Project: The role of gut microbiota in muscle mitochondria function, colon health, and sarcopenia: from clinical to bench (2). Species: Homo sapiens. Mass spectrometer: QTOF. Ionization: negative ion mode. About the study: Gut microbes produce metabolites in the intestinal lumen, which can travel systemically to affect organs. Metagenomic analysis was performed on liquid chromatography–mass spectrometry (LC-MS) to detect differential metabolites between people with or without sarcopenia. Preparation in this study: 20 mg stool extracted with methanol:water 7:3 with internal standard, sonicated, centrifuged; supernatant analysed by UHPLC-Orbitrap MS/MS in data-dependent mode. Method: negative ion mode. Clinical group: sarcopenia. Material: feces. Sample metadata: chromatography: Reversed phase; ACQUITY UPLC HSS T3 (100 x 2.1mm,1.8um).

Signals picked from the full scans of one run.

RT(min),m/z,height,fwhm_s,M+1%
13.63,981.015,3.7e2,9,-
13.63,267.936,3.5e2,6,-
13.63,223.822,2.8e2,5,-
13.64,168.913,2.8e2,10,-
13.65,217.860,4.0e2,13,-
13.66,257.819,3.9e2,24,-
13.66,255.232,3.1e2,11,-
13.66,292.896,2.8e2,4,-
13.70,162.807,3.0e2,5,-
13.71,146.939,3.3e2,19,-
13.72,99.926,2.9e2,6,-
13.76,267.940,3.2e2,8,-
13.82,292.896,3.3e2,6,-
13.84,157.863,3.1e2,18,-
13.85,59.015,3.1e2,7,-
13.86,168.914,3.4e2,4,-
13.88,172.880,3.1e2,4,-
13.89,217.861,3.0e2,7,-
13.94,157.863,2.9e2,3,-
13.94,147.946,2.7e2,5,-
